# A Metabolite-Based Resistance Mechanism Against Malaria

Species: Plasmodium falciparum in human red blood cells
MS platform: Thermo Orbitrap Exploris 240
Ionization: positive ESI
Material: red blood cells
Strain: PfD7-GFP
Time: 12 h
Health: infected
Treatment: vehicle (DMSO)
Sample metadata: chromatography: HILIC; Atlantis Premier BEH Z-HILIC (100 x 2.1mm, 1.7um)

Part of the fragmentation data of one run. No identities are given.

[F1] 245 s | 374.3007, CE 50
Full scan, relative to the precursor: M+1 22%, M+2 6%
strong (>30%): 201.2859 128.8529 120.5992 55.9655 54.3485

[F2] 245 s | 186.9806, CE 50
strong (>30%): 119.9747 114.1404 80.0607 71.0342

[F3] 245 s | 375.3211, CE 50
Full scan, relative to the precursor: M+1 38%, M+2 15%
strong (>30%): 312.6514 156.4287 65.3493

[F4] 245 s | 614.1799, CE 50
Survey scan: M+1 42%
strong (>30%): 614.1800 555.1674 496.1541 495.1466
medium (5-30%): 481.1295 480.1225 466.1077
weak (<5%): 399.2804 399.0995 121.9508

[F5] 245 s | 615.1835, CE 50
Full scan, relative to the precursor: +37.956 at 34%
strong (>30%): 615.1837 556.1732 497.1561 496.1504
medium (5-30%): 557.1522 498.1511 482.1301 481.1226 275.8642

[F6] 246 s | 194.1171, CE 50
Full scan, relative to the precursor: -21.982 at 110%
strong (>30%): 194.1176 135.0444
medium (5-30%): 151.8923 106.0180 55.0849 47.9434

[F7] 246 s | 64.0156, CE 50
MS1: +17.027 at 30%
strong (>30%): 61.6707 60.6476 58.1803 57.0596 56.5902 50.6178 48.9307 47.4946 47.2535 47.0703 46.5451 45.3988 44.0474 43.9778 43.5980 43.3955 42.9235 42.4375 41.3908 40.6962

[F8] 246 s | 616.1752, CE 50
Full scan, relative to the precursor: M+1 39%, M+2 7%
strong (>30%): 616.1752 557.1622 498.1492 497.1413
medium (5-30%): 483.1258 482.1178 468.1015
weak (<5%): 556.1540 543.1441 542.1365 496.1341 495.1254 484.1339 481.1095 471.1243 470.1177 469.1099 467.0930 453.0748

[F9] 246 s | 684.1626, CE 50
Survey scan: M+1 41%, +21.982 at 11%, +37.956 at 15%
strong (>30%): 594.1727 521.1379 318.9081 83.9835

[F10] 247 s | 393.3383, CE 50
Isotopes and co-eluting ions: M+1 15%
strong (>30%): 322.2512
medium (5-30%): 379.8363 347.3239 260.9790 256.8764 251.1678 250.1597 173.9552

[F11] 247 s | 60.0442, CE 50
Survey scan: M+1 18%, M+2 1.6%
strong (>30%): 60.0443 43.0178
weak (<5%): 42.0338

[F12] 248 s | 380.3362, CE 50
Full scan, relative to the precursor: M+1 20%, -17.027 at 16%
strong (>30%): 251.5207 200.8345 147.5761 141.1986 73.9107 66.7079

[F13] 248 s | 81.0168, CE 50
strong (>30%): 81.0169
medium (5-30%): 76.8807 63.0063 51.8259 46.5360

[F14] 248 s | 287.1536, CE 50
strong (>30%): 180.0803 177.0673 97.0053
medium (5-30%): 287.1525 176.9250 111.0206 84.9570 81.0703

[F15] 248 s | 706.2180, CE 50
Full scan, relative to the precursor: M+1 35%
strong (>30%): 616.1617 557.1696 369.1434 150.8370

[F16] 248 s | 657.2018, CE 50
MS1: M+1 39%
strong (>30%): 196.6720 83.9334 82.2349

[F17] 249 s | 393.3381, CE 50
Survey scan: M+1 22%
strong (>30%): 323.2570 316.2720 227.8368 177.9999 130.0156 62.0051

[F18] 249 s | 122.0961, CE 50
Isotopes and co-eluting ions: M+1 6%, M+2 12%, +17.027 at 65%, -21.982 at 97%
strong (>30%): 122.0962

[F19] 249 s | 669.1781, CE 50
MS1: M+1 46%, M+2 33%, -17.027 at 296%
strong (>30%): 616.1735 557.1603 129.0224 96.3565

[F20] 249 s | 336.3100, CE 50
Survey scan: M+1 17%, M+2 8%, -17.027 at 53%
strong (>30%): 158.9512 121.7636 63.6551 59.1073

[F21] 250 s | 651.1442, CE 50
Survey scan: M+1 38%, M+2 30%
strong (>30%): 615.1680 557.1630 498.1495 497.1411 483.1253
medium (5-30%): 651.1410 616.1757 600.1459 592.1272 556.1558 555.1462 542.1401 541.1315 496.1356 482.1183 481.1124 468.1031 467.0960
weak (<5%): 561.5194 554.1411 495.1360 480.1123 469.1098 465.9133 321.7975 167.8362 110.1310

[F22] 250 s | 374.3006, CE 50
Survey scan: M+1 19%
strong (>30%): 273.1688 268.9061 157.0840 56.9631

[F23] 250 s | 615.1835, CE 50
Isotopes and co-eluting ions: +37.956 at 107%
strong (>30%): 615.1814 556.1683 497.1576 496.1476
medium (5-30%): 557.1633 542.1365 498.1531 482.1367 481.1295 217.1268

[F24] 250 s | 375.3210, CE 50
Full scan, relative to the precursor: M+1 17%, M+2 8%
strong (>30%): 189.3419 187.2043 154.5002 124.8913 103.4024

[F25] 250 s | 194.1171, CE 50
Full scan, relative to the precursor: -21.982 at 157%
strong (>30%): 194.1176 135.0438
medium (5-30%): 107.0495 58.0653

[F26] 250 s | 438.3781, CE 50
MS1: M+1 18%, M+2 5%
strong (>30%): 280.0993 144.1716 143.9107 133.0858 89.0600 63.9801

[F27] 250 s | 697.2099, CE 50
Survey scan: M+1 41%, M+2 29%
strong (>30%): 616.1781 557.1630 498.1470 497.1442
medium (5-30%): 499.1560 483.1303 237.9047 120.9490

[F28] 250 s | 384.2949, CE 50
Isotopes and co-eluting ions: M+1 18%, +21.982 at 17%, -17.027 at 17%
strong (>30%): 306.2671 164.1914 115.0308

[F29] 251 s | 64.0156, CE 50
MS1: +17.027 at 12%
strong (>30%): 62.3177 60.0704 57.2600 55.1363 54.9642 53.9097 53.7084 53.4053 52.5422 51.5053 50.7640 49.5239 49.4963 47.1171 46.2832 45.8502 44.0094 42.9036 42.5857 41.7524 41.0638 41.0192 41.0030 40.3033

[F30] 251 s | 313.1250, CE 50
strong (>30%): 307.3690 301.2289 137.0457 123.2587 94.6580

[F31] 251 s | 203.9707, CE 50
strong (>30%): 85.0284
medium (5-30%): 174.1467 116.9522 109.0875

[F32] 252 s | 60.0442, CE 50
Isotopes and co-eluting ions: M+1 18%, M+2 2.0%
strong (>30%): 60.0443 43.0178
weak (<5%): 42.0337

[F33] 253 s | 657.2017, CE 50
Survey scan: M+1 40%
strong (>30%): 337.2821 167.3938 149.9093 149.3298 105.5630 92.7552 91.8749

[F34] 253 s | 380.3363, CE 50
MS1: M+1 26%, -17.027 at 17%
strong (>30%): 201.9406 59.0034 58.6401 57.8436

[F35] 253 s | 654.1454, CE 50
strong (>30%): 619.1667 616.1713 595.1326 560.1530 558.1706 501.1358 500.1295 499.1519 498.1464 483.1228
medium (5-30%): 618.1620 559.1407 557.1560 543.1470 542.1387 485.1134 484.1240 481.1105 422.0459 318.6896 142.9894

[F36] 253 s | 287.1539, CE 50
strong (>30%): 181.0887 180.0809 177.0680 97.0046
medium (5-30%): 111.8879 84.0713

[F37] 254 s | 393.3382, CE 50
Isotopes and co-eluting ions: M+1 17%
strong (>30%): 322.2524 251.1679
medium (5-30%): 325.6202 250.1594 214.5647 95.1522 88.6018

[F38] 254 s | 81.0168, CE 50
strong (>30%): 81.0166
medium (5-30%): 72.0826 65.9938 63.0063 43.9740 43.0082

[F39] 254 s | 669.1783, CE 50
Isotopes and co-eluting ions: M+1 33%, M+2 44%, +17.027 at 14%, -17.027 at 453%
strong (>30%): 616.1827 557.1621 498.1533 307.2785 220.1998 200.0444 193.2399

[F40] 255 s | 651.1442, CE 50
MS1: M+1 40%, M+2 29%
strong (>30%): 615.1672 557.1621 542.1384 498.1486 497.1425 483.1270
medium (5-30%): 651.1428 616.1767 600.1447 592.1305 556.1558 555.1497 541.1322 496.1324 482.1166 481.1119 468.1025
weak (<5%): 511.1654 495.1346 483.2097 467.0973 147.9138 99.8673
